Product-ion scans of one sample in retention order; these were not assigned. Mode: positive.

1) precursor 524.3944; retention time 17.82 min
mz,intensity
524.3935,100
144.1021,14
100.1113,15
93.0692,5

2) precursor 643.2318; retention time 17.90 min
mz,intensity
643.2302,100
625.2190,12
593.1957,9
565.1982,5
519.1956,6

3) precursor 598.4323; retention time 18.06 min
mz,intensity
598.4299,100
334.1855,13
144.1012,7
100.1112,8
97.0646,2

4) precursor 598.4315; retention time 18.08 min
mz,intensity
598.4301,100
334.1856,12
144.1014,9
100.1117,8
81.0685,1

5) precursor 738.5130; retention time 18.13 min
mz,intensity
738.5126,100
736.4949,18
720.5008,6
184.0728,2

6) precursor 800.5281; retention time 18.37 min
mz,intensity
800.5287,100
798.5681,19
768.4998,6
184.0729,16
100.1114,3

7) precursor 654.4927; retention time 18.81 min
mz,intensity
654.4924,100
652.4772,15
390.2478,6
144.1022,4
100.1118,5

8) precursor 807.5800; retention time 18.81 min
mz,intensity
804.5584,100
788.5656,28
274.1639,15
184.0730,22

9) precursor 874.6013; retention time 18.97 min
mz,intensity
874.6023,100
872.5898,31
674.4587,5
274.1651,13
160.0973,6

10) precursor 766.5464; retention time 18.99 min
mz,intensity
766.5457,100
764.5641,24
750.5498,7
734.5180,5
236.1500,6

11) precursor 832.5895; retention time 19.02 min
mz,intensity
832.5911,100
830.5771,43
274.1662,9
184.0743,6
100.1125,4

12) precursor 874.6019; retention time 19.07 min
mz,intensity
874.6013,100
872.5869,26
674.4617,7
274.1649,13
160.0971,5

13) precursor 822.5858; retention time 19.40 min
mz,intensity
822.5850,100
820.5862,35
804.5768,44
184.0736,18
104.1061,5

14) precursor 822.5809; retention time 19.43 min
mz,intensity
822.5844,100
820.5827,40
804.5757,38
184.0738,22
100.1111,4

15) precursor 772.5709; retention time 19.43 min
mz,intensity
772.5710,100
770.5630,23
754.5611,45
184.0736,5

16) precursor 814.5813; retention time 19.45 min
mz,intensity
814.5817,100
812.5747,26
274.1654,8
184.0731,44
100.1118,4

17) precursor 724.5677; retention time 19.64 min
mz,intensity
724.5712,100
722.5544,18
706.5605,72
285.2433,4
144.1022,5

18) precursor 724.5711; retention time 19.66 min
mz,intensity
724.5709,100
722.5565,20
706.5607,66
446.3497,6
144.1016,4

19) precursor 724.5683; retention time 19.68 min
mz,intensity
724.5703,100
722.5552,20
706.5598,65
285.2431,10
144.1020,5

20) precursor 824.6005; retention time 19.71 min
mz,intensity
824.6013,100
822.5881,31
806.5904,48
100.1114,3

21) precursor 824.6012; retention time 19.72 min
mz,intensity
824.6007,100
822.5885,28
806.5919,53
504.3689,3
184.0740,15

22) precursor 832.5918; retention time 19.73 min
mz,intensity
832.5916,100
830.5771,30
184.0735,5

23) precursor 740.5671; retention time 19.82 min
mz,intensity
740.5647,100
610.4301,41
260.1511,8
100.1124,4

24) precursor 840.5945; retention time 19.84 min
mz,intensity
840.5970,100
838.5821,12
824.6043,9
822.5886,6
754.5231,10
672.4471,20
332.1720,4
274.1656,15
184.0731,10
100.1116,3

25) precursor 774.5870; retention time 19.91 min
mz,intensity
774.5873,100
758.5907,21
756.5761,41
380.3172,7
144.1019,3

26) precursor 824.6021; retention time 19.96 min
mz,intensity
824.6021,100
822.5907,31
808.6086,41
806.5920,36
100.1115,5

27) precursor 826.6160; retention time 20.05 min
mz,intensity
826.6158,100
824.6031,22
808.6086,55
806.5935,6
520.3636,3
184.0735,9
104.1067,3

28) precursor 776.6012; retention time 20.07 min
mz,intensity
776.6010,100
774.5870,82
758.5912,49
756.5761,27
184.0739,6
100.1122,4

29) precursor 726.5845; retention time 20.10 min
mz,intensity
726.5867,100
724.5716,56
708.5775,42
706.5582,7
144.1027,5

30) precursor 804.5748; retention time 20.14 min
mz,intensity
804.5770,100
802.6169,49
784.6064,26
520.3656,6
144.1016,4

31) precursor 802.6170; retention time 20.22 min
mz,intensity
802.6180,100
800.6019,50
784.6072,60
782.5906,15
184.0734,4

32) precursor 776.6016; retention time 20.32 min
mz,intensity
776.6015,100
774.5872,37
758.5922,49
184.0744,5

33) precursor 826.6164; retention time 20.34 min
mz,intensity
826.6182,100
824.6037,17
808.6072,50
506.3851,2
184.0729,4

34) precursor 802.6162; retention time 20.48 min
mz,intensity
802.6185,100
800.6023,24
784.6080,55
482.3848,3
100.1122,2

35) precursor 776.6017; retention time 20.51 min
mz,intensity
776.6033,100
774.5868,21
760.6077,36
758.5922,38
184.0732,4

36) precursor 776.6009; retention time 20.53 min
mz,intensity
776.6029,100
774.5874,24
760.6074,36
758.5932,36
100.1120,3

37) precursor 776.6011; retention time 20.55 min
mz,intensity
776.6024,100
774.5876,17
760.6077,30
758.5918,35
144.1032,4

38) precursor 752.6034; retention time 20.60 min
mz,intensity
752.6027,100
750.5872,74
734.5925,18
732.5767,9
144.1021,6

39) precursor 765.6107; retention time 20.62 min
mz,intensity
765.6124,100
402.3016,48
116.0707,19
70.0646,4

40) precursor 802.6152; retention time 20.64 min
mz,intensity
802.6187,100
800.6024,20
786.6227,26
784.6096,39
100.1129,3

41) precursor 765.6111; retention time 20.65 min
mz,intensity
765.6145,100
402.3015,43
116.0710,17
70.0649,4

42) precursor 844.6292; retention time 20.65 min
mz,intensity
844.6290,100
842.6140,24
674.4628,22
274.1654,14
160.0985,4

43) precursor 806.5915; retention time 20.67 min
mz,intensity
806.5944,100
804.6344,57
786.6237,32
144.1024,4

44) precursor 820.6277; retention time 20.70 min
mz,intensity
820.6289,100
818.6141,14
802.6188,7
692.5085,8
690.4943,15
652.4800,8
528.3899,7
274.1658,7
160.0975,3

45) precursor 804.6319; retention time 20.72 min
mz,intensity
804.6337,100
802.6191,94
786.6249,54
784.6096,21
100.1119,5

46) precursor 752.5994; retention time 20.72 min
mz,intensity
752.6027,100
750.5854,42
736.6101,21
100.1120,5

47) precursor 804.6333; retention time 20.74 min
mz,intensity
804.6324,100
802.6165,71
786.6222,50
784.6067,18
100.1122,5

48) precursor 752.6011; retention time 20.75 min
mz,intensity
752.6030,100
750.5872,41
736.6075,37
236.1494,5

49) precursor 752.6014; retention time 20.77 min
mz,intensity
752.6030,100
750.5864,33
736.6083,32
144.1017,5

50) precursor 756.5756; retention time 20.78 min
mz,intensity
756.5772,100
754.6185,34
736.6090,13
144.1028,4

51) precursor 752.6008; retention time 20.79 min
mz,intensity
752.6028,100
750.5881,29
236.1497,4

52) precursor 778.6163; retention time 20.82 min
mz,intensity
778.6187,100
776.6025,82
762.6224,25
760.6081,45
144.1024,5

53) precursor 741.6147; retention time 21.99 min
mz,intensity
741.6148,100
380.3176,59
265.2533,5
116.0711,26

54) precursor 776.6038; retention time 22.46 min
mz,intensity
776.6056,100
774.6193,4
178.1080,6
132.1026,29
104.1073,83

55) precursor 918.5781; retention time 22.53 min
mz,intensity
639.2845,63
621.2732,100
589.2489,13
579.2639,22

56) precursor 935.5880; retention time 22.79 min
mz,intensity
935.5900,100
917.5822,3
657.2939,24
639.2844,47
597.2737,9

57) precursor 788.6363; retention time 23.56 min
mz,intensity
788.6414,100
786.6262,48
144.1030,5
104.1072,10

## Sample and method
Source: Dictyota menstrualis
Mass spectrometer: impact II
Preparation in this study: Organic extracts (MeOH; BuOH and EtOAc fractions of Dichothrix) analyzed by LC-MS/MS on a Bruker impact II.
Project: Sea Urchin Feeding studies
